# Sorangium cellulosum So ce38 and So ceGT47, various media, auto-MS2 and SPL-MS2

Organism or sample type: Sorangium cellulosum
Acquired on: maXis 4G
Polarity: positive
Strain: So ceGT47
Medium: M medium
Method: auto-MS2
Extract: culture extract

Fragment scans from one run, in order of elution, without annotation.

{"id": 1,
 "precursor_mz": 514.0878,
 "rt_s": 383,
 "data": [[426.234, 40], [398.239, 23], [397.280, 15], [369.285, 13], [356.200, 14], [355.197, 69], [327.202, 55], [299.215, 19], [298.212, 100], [276.134, 53], [256.129, 55], [238.119, 39], [228.179, 14], [227.176, 91], [205.097, 72], [199.180, 42], [199.107, 21], [188.071, 81]]}

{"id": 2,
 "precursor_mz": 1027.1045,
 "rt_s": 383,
 "data": [[823.510, 5], [822.508, 11], [800.428, 4], [752.472, 8], [751.470, 18], [729.391, 8], [652.401, 8], [632.329, 8], [631.327, 30], [630.325, 100], [427.236, 4], [426.234, 16], [397.280, 10], [369.285, 5], [355.197, 13], [327.202, 4], [298.213, 20], [227.176, 4]]}

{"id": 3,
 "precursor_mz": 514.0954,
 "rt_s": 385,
 "data": [[468.280, 15], [426.233, 39], [398.237, 17], [397.280, 17], [356.200, 15], [355.196, 69], [327.202, 55], [299.216, 16], [298.212, 100], [276.134, 52], [256.129, 67], [238.118, 35], [227.175, 91], [205.097, 67], [199.181, 53], [199.108, 22], [189.074, 13], [188.070, 89]]}

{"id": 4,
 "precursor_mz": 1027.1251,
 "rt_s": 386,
 "data": [[823.509, 7], [822.507, 11], [752.471, 8], [751.469, 19], [729.392, 9], [652.402, 8], [632.327, 9], [631.326, 38], [630.323, 100], [427.236, 4], [426.233, 20], [398.237, 5], [397.280, 12], [369.285, 5], [355.197, 20], [327.201, 6], [298.212, 22], [227.174, 5]]}

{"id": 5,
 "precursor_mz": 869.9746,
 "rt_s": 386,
 "data": [[869.962, 28], [834.415, 13], [646.294, 21], [630.324, 15], [607.293, 23], [526.341, 15], [525.337, 41], [518.235, 21], [498.346, 13], [497.343, 24], [480.318, 11], [413.257, 25], [412.254, 100], [384.260, 15], [341.218, 39], [299.172, 31], [227.174, 13], [199.180, 16]]}

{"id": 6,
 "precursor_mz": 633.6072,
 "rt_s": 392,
 "data": [[575.307, 7], [487.272, 16], [486.269, 37], [430.252, 14], [429.247, 53], [402.258, 11], [401.253, 37], [319.185, 9], [318.180, 34], [317.168, 22], [316.165, 100], [282.180, 43], [254.185, 7], [246.130, 12], [245.128, 69], [217.134, 30], [205.097, 20], [169.097, 18]]}

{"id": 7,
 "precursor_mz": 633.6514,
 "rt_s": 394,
 "data": [[487.273, 19], [486.269, 39], [430.251, 16], [429.249, 62], [402.256, 13], [401.253, 44], [318.181, 30], [317.167, 28], [316.165, 100], [298.152, 12], [283.180, 11], [282.181, 39], [246.130, 15], [245.129, 47], [218.135, 9], [217.134, 28], [205.097, 16], [169.097, 18]]}

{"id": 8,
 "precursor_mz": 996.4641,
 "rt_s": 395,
 "data": [[987.027, 21], [954.472, 22], [953.474, 43], [952.469, 100], [925.505, 21], [854.460, 19], [837.444, 17], [723.402, 21], [627.345, 31], [609.334, 24], [599.347, 21], [514.254, 28], [476.737, 17], [385.183, 37], [367.174, 18], [313.184, 17], [257.124, 38], [202.085, 21]]}

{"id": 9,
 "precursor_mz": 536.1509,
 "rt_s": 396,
 "data": [[452.322, 18], [450.270, 24], [393.250, 30], [392.199, 21], [391.197, 100], [381.248, 20], [374.171, 54], [367.234, 23], [353.253, 22], [322.212, 19], [310.213, 23], [294.145, 22], [277.118, 33], [276.134, 37], [268.165, 53], [226.119, 73], [211.144, 27], [198.123, 21]]}

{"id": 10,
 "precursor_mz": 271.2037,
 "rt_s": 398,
 "data": [[254.052, 5], [253.049, 35], [244.068, 13], [243.065, 100], [242.055, 5], [229.050, 4], [226.061, 4], [225.055, 8], [216.074, 18], [215.070, 71], [201.054, 5], [200.047, 4], [197.060, 15], [187.076, 8], [187.038, 3], [169.065, 5], [165.018, 3], [153.019, 14]]}

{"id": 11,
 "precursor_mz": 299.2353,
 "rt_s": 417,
 "data": [[284.067, 56], [283.060, 100], [271.099, 13], [256.068, 13], [255.065, 89], [254.058, 29], [243.101, 56], [241.082, 11], [240.075, 11], [239.068, 12], [238.062, 19], [212.086, 10]]}

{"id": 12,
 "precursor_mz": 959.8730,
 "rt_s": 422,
 "data": [[616.389, 5], [615.389, 10], [597.379, 10], [458.369, 25], [457.366, 69], [441.366, 6], [440.358, 24], [439.356, 100], [422.348, 18], [421.345, 50], [381.315, 8], [233.190, 12], [231.174, 6], [219.175, 7], [217.196, 6], [207.174, 13], [205.159, 8], [201.164, 7]]}

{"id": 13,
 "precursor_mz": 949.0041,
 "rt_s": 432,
 "data": [[745.391, 18], [744.391, 34], [720.370, 16], [658.362, 20], [657.359, 64], [629.365, 21], [574.305, 43], [573.302, 100], [545.278, 17], [544.274, 51], [510.291, 26], [464.287, 16], [431.191, 16], [376.186, 24], [369.213, 24], [351.202, 21], [316.166, 19], [282.181, 37]]}

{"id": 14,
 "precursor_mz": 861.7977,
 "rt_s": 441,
 "data": [[658.362, 28], [657.359, 69], [633.339, 33], [629.363, 29], [545.276, 18], [544.276, 56], [510.293, 15], [487.272, 32], [486.270, 100], [473.237, 19], [431.190, 12], [388.148, 12], [376.186, 31], [318.180, 30], [316.165, 17], [282.181, 39], [229.117, 12], [169.097, 14]]}

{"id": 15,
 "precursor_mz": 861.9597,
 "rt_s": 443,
 "data": [[658.362, 33], [657.360, 69], [633.338, 23], [629.365, 15], [544.275, 45], [510.291, 12], [492.278, 11], [487.273, 33], [486.270, 100], [473.236, 14], [431.190, 14], [388.152, 12], [376.186, 20], [318.181, 25], [316.166, 18], [282.182, 37], [229.119, 12], [169.097, 12]]}

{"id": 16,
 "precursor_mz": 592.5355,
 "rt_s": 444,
 "data": [[581.365, 25], [563.354, 37], [505.283, 23], [504.280, 70], [487.255, 37], [480.316, 32], [452.322, 22], [435.295, 22], [411.258, 19], [381.247, 35], [373.188, 45], [367.233, 22], [353.254, 36], [310.211, 21], [279.170, 54], [268.166, 46], [226.119, 100], [211.144, 25]]}

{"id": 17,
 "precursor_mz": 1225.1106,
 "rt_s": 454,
 "data": [[1223.000, 48], [1221.993, 100], [1180.080, 3], [822.517, 5], [397.277, 6], [385.243, 16], [197.131, 4]]}

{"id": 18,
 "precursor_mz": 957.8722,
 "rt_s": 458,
 "data": [[614.376, 5], [613.373, 15], [595.361, 7], [473.362, 7], [457.364, 10], [456.355, 32], [455.351, 93], [439.353, 16], [438.343, 31], [437.340, 100], [422.351, 5], [420.334, 7], [419.329, 17], [397.308, 8], [261.185, 10], [219.174, 7], [203.142, 6], [193.157, 5]]}

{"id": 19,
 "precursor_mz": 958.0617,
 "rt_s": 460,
 "data": [[770.926, 6], [631.383, 6], [613.371, 17], [595.361, 6], [473.363, 9], [457.360, 6], [456.355, 29], [455.351, 88], [439.351, 8], [438.345, 32], [437.341, 100], [420.331, 6], [419.330, 22], [397.313, 5], [261.184, 11], [231.173, 5], [219.174, 5], [207.174, 5]]}

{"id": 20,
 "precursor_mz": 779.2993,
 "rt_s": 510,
 "data": [[603.233, 11], [586.223, 25], [585.219, 59], [568.212, 9], [567.210, 45], [506.193, 9], [398.173, 12], [380.163, 16], [311.108, 28], [295.128, 11], [294.135, 31], [294.100, 14], [293.132, 100], [293.098, 83], [275.088, 9], [237.112, 17], [236.110, 94], [232.083, 12]]}

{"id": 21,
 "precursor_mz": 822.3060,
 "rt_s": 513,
 "data": [[603.232, 13], [587.223, 8], [586.222, 21], [585.222, 58], [568.214, 9], [567.209, 46], [530.182, 6], [398.174, 8], [380.162, 9], [311.108, 19], [294.134, 14], [294.104, 11], [293.132, 66], [293.097, 100], [238.105, 9], [237.114, 6], [236.111, 54], [232.081, 9]]}

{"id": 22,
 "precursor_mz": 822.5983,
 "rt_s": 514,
 "data": [[603.233, 12], [586.225, 29], [585.221, 83], [569.214, 7], [568.214, 13], [567.211, 44], [530.182, 11], [506.198, 7], [398.172, 17], [380.163, 14], [311.109, 26], [294.134, 13], [294.102, 17], [293.132, 99], [293.098, 100], [237.114, 9], [236.111, 64], [188.055, 7]]}

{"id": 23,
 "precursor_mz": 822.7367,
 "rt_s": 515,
 "data": [[603.233, 12], [586.223, 23], [585.221, 77], [568.212, 18], [567.211, 51], [530.181, 8], [506.196, 9], [398.173, 13], [380.164, 15], [311.109, 28], [294.135, 19], [294.102, 17], [293.132, 100], [293.098, 91], [275.086, 8], [237.114, 10], [236.111, 64], [188.055, 10]]}

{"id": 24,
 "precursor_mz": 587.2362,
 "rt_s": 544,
 "data": [[294.136, 10], [293.132, 41], [277.104, 10], [265.136, 8], [259.093, 8], [238.106, 6], [237.113, 11], [236.110, 100]]}

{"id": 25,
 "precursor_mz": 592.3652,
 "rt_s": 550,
 "data": [[592.370, 7], [574.353, 4], [460.328, 12], [443.320, 4], [442.317, 26], [430.316, 8], [413.305, 10], [412.303, 7], [394.293, 5], [322.272, 4], [298.272, 4], [282.270, 7], [281.266, 30], [280.263, 100], [264.272, 6], [263.255, 6], [262.253, 29], [250.252, 5]]}

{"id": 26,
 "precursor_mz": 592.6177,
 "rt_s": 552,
 "data": [[487.264, 5], [460.324, 5], [442.314, 19], [430.315, 7], [413.308, 6], [412.304, 14], [322.274, 5], [298.273, 9], [281.267, 20], [280.263, 100], [264.266, 9], [263.257, 5], [262.253, 33], [237.111, 6], [236.110, 13]]}

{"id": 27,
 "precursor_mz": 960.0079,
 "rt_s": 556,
 "data": [[617.402, 7], [600.396, 10], [599.393, 21], [581.382, 5], [443.379, 7], [442.375, 35], [441.372, 88], [425.369, 8], [424.365, 32], [423.362, 100], [406.355, 5], [405.350, 15], [383.329, 6], [321.081, 6], [315.268, 9], [219.174, 5], [217.195, 6], [203.180, 9]]}

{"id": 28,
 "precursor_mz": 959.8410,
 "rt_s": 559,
 "data": [[600.397, 16], [599.393, 24], [455.352, 25], [442.374, 43], [441.372, 81], [425.370, 8], [424.366, 29], [423.360, 100], [405.350, 10], [383.334, 10], [329.285, 10], [325.111, 12], [247.206, 8], [233.191, 11], [217.195, 8], [205.159, 8], [203.180, 10], [163.060, 10]]}

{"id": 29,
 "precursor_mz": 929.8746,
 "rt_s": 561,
 "data": [[600.395, 14], [599.392, 23], [443.379, 14], [442.376, 37], [441.373, 100], [425.367, 7], [424.364, 33], [423.361, 86], [405.351, 15], [383.332, 15], [365.324, 6], [316.273, 6], [295.101, 8], [247.205, 11], [233.190, 6], [221.188, 11], [215.181, 6], [203.177, 13]]}

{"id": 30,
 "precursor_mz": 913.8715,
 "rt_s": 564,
 "data": [[600.399, 11], [599.392, 18], [581.382, 11], [443.377, 7], [442.375, 31], [441.372, 100], [425.372, 7], [424.365, 33], [423.361, 92], [405.350, 11], [383.329, 5], [305.087, 11], [279.106, 6], [273.060, 5], [247.208, 5], [221.190, 6], [219.175, 5], [203.179, 5]]}

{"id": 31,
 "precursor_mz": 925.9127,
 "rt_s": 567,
 "data": [[798.474, 6], [797.467, 8], [635.416, 6], [618.401, 4], [599.392, 9], [581.383, 13], [441.372, 9], [425.371, 10], [424.364, 37], [423.361, 100], [406.355, 10], [405.350, 31], [365.319, 8], [305.086, 5], [269.224, 6], [230.199, 5], [229.195, 5], [193.157, 4]]}

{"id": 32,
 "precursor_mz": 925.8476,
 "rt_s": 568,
 "data": [[635.412, 8], [600.395, 6], [599.393, 9], [581.386, 11], [441.371, 11], [425.368, 5], [424.364, 21], [423.361, 100], [406.355, 16], [405.350, 23], [365.321, 5], [305.087, 8], [287.076, 6], [269.226, 6], [257.227, 7], [229.195, 8], [219.176, 5], [203.180, 11]]}

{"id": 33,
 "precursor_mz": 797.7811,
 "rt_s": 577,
 "data": [[599.393, 16], [443.380, 8], [442.376, 27], [441.372, 100], [425.369, 7], [424.365, 43], [423.361, 99], [405.351, 14], [383.329, 10], [315.266, 7], [247.205, 13], [233.190, 8], [221.189, 11], [217.195, 16], [203.180, 9], [201.163, 8], [163.060, 7], [159.028, 7]]}

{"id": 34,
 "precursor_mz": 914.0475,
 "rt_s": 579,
 "data": [[600.396, 7], [599.393, 16], [581.383, 5], [443.378, 7], [442.375, 39], [441.372, 100], [424.364, 31], [423.362, 84], [405.351, 11], [383.330, 7], [315.267, 4], [305.086, 5], [279.108, 7], [247.206, 5], [221.190, 7], [219.174, 5], [217.195, 6], [203.180, 10]]}

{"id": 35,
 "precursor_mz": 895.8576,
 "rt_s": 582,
 "data": [[599.394, 19], [581.382, 7], [441.371, 10], [425.367, 10], [424.365, 39], [423.361, 100], [406.353, 17], [405.351, 28], [365.318, 8], [297.256, 6], [287.074, 6], [279.108, 9], [269.226, 6], [255.210, 7], [243.085, 8], [229.194, 11], [227.180, 6], [225.075, 9]]}

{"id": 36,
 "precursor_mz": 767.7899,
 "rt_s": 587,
 "data": [[599.391, 18], [443.377, 8], [442.375, 33], [441.372, 99], [424.364, 33], [423.361, 100], [411.361, 7], [405.350, 22], [383.330, 9], [247.205, 12], [236.111, 15], [233.190, 12], [221.190, 13], [219.175, 7], [217.194, 8], [215.180, 7], [207.174, 8], [203.180, 19]]}

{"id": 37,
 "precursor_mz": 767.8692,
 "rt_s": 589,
 "data": [[600.392, 7], [599.392, 14], [581.384, 6], [442.374, 39], [441.372, 95], [424.364, 30], [423.361, 100], [411.361, 7], [405.351, 18], [383.331, 10], [315.266, 8], [247.205, 13], [233.190, 8], [221.190, 11], [217.194, 9], [215.180, 9], [207.174, 8], [203.180, 13]]}

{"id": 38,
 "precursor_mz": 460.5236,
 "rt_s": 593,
 "data": [[442.316, 6], [412.307, 3], [322.274, 6], [312.288, 10], [295.264, 4], [292.269, 6], [282.272, 4], [281.266, 18], [280.264, 100], [264.268, 5], [262.253, 12], [250.252, 6], [233.228, 3]]}

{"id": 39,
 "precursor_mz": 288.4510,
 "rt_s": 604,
 "data": [[271.283, 13], [270.281, 100], [244.261, 20]]}

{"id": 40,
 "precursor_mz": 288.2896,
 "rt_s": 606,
 "data": [[288.290, 100], [271.282, 4], [270.279, 23]]}

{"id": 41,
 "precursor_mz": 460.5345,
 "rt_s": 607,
 "data": [[442.316, 2], [425.301, 2], [412.303, 3], [406.295, 2], [312.288, 4], [282.269, 4], [281.266, 22], [280.264, 100], [263.257, 5], [262.253, 19], [250.255, 8]]}

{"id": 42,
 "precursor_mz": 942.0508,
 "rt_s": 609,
 "data": [[598.388, 4], [597.375, 12], [457.364, 4], [441.366, 5], [440.360, 31], [439.357, 100], [423.354, 4], [422.349, 14], [421.345, 44], [409.346, 7], [381.314, 8], [313.252, 5], [299.236, 3], [273.221, 5], [245.190, 7], [219.175, 6], [215.179, 5], [207.176, 4]]}

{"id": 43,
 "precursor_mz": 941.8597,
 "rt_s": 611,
 "data": [[744.401, 4], [736.657, 5], [604.690, 4], [598.380, 7], [597.375, 10], [441.363, 8], [440.358, 33], [439.357, 100], [422.348, 18], [421.347, 37], [409.343, 8], [313.252, 6], [305.082, 4], [273.222, 5], [255.208, 5], [245.190, 8], [204.185, 5], [203.178, 5]]}

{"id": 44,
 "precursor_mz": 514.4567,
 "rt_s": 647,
 "data": [[497.283, 36], [495.270, 50], [471.308, 27], [453.293, 48], [451.282, 56], [413.269, 32], [412.250, 27], [401.192, 36], [383.256, 72], [382.243, 32], [381.239, 100]]}

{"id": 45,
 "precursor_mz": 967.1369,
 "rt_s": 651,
 "data": [[476.327, 6], [475.324, 30], [474.321, 100], [458.315, 3], [457.313, 19], [456.310, 59], [439.300, 4], [438.300, 13], [420.288, 3], [394.308, 2], [378.227, 3], [368.294, 3], [360.216, 4], [332.222, 4], [287.164, 2]]}

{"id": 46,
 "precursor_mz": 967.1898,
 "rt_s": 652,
 "data": [[595.672, 3], [476.325, 4], [475.324, 28], [474.321, 100], [458.315, 2], [457.312, 20], [456.310, 46], [439.300, 3], [438.299, 10], [420.288, 2], [394.311, 3], [378.227, 3], [360.218, 3], [224.128, 2]]}

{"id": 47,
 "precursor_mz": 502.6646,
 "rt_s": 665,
 "data": [[485.344, 6], [484.341, 17], [407.263, 8], [406.259, 34], [379.266, 10], [378.263, 33], [360.253, 5], [336.215, 5], [270.170, 10], [227.141, 4], [202.107, 18], [197.133, 5], [187.148, 6], [183.066, 4], [172.098, 5], [171.118, 4], [161.099, 7], [160.097, 100]]}

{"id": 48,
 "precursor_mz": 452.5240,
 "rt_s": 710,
 "data": [[313.265, 3], [312.261, 24], [311.258, 100], [281.266, 3], [280.264, 15], [237.221, 4], [216.063, 2]]}

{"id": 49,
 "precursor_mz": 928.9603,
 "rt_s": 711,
 "data": [[474.258, 4], [454.280, 4], [453.278, 32], [452.276, 100], [435.267, 8], [434.265, 33], [392.228, 5], [391.223, 5], [312.260, 24], [311.258, 67], [280.263, 6], [237.221, 4], [216.061, 4]]}

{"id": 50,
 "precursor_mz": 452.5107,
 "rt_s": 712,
 "data": [[313.262, 3], [312.261, 24], [311.258, 100], [281.266, 3], [280.263, 13], [238.225, 2], [237.221, 5], [219.211, 3], [216.063, 5]]}

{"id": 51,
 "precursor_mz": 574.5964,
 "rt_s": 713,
 "data": [[557.328, 18], [556.326, 32], [538.313, 20], [461.238, 9], [460.231, 16], [432.243, 6], [297.121, 7], [258.097, 20], [256.082, 6], [234.097, 15], [229.089, 15], [228.087, 100], [216.086, 16], [210.076, 6], [198.074, 8], [196.099, 6], [182.082, 14], [164.070, 7]]}

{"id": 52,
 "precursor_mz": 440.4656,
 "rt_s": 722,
 "data": [[361.236, 6], [301.263, 4], [300.261, 28], [299.258, 100], [269.268, 6], [268.262, 15]]}

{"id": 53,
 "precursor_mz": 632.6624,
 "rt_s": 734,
 "data": [[614.351, 12], [597.343, 10], [596.339, 18], [579.333, 5], [578.326, 13], [560.316, 11], [460.215, 16], [443.207, 5], [442.203, 17], [424.193, 10], [414.209, 6], [396.200, 6], [296.130, 7], [279.123, 5], [278.121, 27], [251.129, 15], [250.126, 100], [222.095, 11]]}

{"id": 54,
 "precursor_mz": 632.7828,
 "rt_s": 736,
 "data": [[615.352, 8], [614.349, 18], [597.341, 11], [596.338, 28], [578.328, 11], [560.316, 10], [460.214, 23], [442.203, 20], [424.192, 9], [414.209, 7], [396.198, 7], [320.132, 6], [296.131, 7], [279.125, 7], [278.120, 28], [251.129, 18], [250.126, 100], [222.095, 12]]}

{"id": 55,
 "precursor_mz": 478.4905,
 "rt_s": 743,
 "data": [[339.278, 3], [338.277, 26], [337.273, 100], [311.258, 3], [307.282, 3], [306.279, 17], [263.237, 7], [245.227, 3], [216.063, 4]]}

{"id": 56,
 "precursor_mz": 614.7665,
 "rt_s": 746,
 "data": [[597.341, 15], [596.337, 32], [579.330, 10], [578.327, 14], [560.316, 9], [520.341, 8], [460.212, 28], [442.204, 9], [414.210, 9], [372.199, 11], [354.187, 11], [296.130, 7], [278.121, 26], [268.137, 9], [266.123, 6], [252.123, 10], [251.130, 10], [250.126, 100]]}

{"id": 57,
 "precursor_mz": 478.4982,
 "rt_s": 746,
 "data": [[338.275, 21], [337.273, 100], [311.257, 8], [307.280, 5], [306.277, 15]]}

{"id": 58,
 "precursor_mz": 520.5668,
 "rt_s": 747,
 "data": [[503.332, 5], [502.328, 17], [338.279, 3], [337.273, 8], [258.109, 12], [185.077, 8], [184.074, 100], [166.062, 2]]}

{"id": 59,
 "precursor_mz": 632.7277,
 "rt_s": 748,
 "data": [[615.353, 11], [614.351, 28], [597.343, 13], [596.340, 33], [579.332, 7], [578.329, 20], [560.318, 7], [460.214, 18], [442.203, 11], [414.209, 7], [396.198, 6], [372.199, 11], [354.188, 11], [278.121, 23], [268.136, 6], [266.121, 6], [251.129, 16], [250.127, 100]]}

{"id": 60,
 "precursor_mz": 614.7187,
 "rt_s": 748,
 "data": [[597.342, 19], [596.339, 55], [579.333, 15], [578.328, 31], [560.318, 13], [472.249, 7], [461.217, 7], [460.214, 31], [442.202, 16], [424.190, 6], [414.209, 13], [396.196, 10], [372.198, 13], [354.188, 17], [278.121, 31], [268.137, 13], [251.129, 25], [250.126, 100]]}

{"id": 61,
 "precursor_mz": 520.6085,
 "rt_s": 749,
 "data": [[505.334, 2], [503.330, 7], [502.327, 19], [443.256, 3], [338.279, 2], [337.274, 16], [258.109, 13], [250.123, 4], [199.038, 2], [186.077, 4], [185.077, 9], [184.074, 100], [166.063, 3]]}

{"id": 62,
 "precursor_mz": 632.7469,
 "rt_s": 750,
 "data": [[615.352, 12], [614.350, 38], [597.342, 16], [596.339, 38], [579.332, 8], [578.328, 26], [560.318, 7], [461.217, 7], [460.213, 21], [442.203, 14], [414.208, 10], [396.198, 10], [372.198, 13], [354.188, 12], [278.121, 26], [266.120, 8], [251.129, 16], [250.126, 100]]}

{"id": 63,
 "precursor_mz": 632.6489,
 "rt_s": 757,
 "data": [[615.353, 18], [614.348, 19], [597.339, 11], [596.339, 32], [579.332, 11], [578.326, 28], [561.319, 7], [560.318, 13], [454.240, 11], [436.226, 9], [372.198, 16], [355.188, 9], [354.189, 20], [296.130, 8], [278.120, 24], [251.130, 19], [250.126, 100], [222.095, 16]]}

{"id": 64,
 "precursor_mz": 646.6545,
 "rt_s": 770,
 "data": [[629.369, 11], [628.365, 24], [611.357, 18], [610.355, 34], [593.349, 10], [592.343, 20], [574.332, 6], [474.229, 18], [456.219, 8], [428.223, 9], [410.214, 9], [386.213, 11], [368.203, 8], [278.121, 17], [268.137, 8], [266.120, 8], [251.130, 17], [250.126, 100]]}

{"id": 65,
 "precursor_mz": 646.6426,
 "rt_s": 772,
 "data": [[630.371, 11], [629.367, 14], [628.364, 35], [611.357, 18], [610.354, 41], [593.347, 17], [592.344, 31], [574.332, 17], [475.231, 12], [474.229, 26], [468.255, 11], [456.218, 13], [428.224, 12], [386.213, 17], [368.205, 13], [278.120, 15], [251.130, 23], [250.126, 100]]}

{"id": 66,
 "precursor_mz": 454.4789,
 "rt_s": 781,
 "data": [[314.278, 17], [313.273, 100], [282.279, 14]]}

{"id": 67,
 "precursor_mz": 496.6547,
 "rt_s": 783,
 "data": [[478.327, 14], [475.307, 5], [419.261, 3], [401.191, 14], [313.274, 8], [258.110, 15], [185.076, 6], [184.074, 100]]}

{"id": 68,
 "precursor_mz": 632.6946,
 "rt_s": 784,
 "data": [[615.352, 11], [614.350, 18], [596.340, 7], [579.330, 8], [578.327, 18], [560.320, 8], [495.476, 13], [460.214, 11], [443.206, 8], [442.203, 16], [424.196, 16], [406.180, 7], [372.198, 12], [354.190, 13], [278.122, 22], [251.129, 11], [250.126, 100], [222.093, 11]]}

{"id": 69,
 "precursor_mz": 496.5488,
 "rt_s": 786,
 "data": [[478.327, 12], [401.190, 16], [313.273, 13], [184.074, 100]]}

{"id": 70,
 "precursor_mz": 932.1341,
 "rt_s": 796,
 "data": [[914.584, 64], [913.582, 100], [896.571, 27], [895.571, 55], [817.486, 41], [799.477, 26], [457.293, 31], [439.283, 43], [343.190, 24], [223.148, 20], [217.123, 20], [215.180, 24], [201.164, 30], [193.159, 42], [191.143, 27], [189.164, 21], [175.147, 20], [173.133, 22]]}

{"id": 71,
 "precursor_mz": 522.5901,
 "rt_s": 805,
 "data": [[505.350, 7], [504.343, 21], [473.292, 4], [455.276, 2], [445.270, 3], [340.295, 3], [339.289, 15], [258.110, 14], [185.077, 8], [184.073, 100]]}

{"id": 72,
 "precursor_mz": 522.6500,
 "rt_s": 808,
 "data": [[505.346, 5], [504.344, 15], [445.269, 2], [340.291, 3], [339.289, 16], [258.110, 8], [185.076, 7], [184.074, 100]]}

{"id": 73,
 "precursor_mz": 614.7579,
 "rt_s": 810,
 "data": [[598.342, 10], [597.341, 35], [596.339, 69], [579.334, 7], [578.327, 10], [560.316, 6], [461.216, 17], [460.214, 44], [443.206, 9], [442.202, 19], [432.218, 5], [296.130, 7], [279.124, 5], [278.120, 19], [268.135, 32], [266.120, 7], [251.130, 20], [250.126, 100]]}

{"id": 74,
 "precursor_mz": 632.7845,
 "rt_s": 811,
 "data": [[615.353, 11], [614.350, 25], [598.344, 5], [597.343, 21], [596.340, 54], [579.331, 7], [578.329, 12], [461.217, 12], [460.214, 39], [443.206, 6], [442.204, 22], [372.197, 5], [296.132, 4], [278.121, 22], [268.136, 24], [266.121, 7], [251.129, 14], [250.126, 100]]}
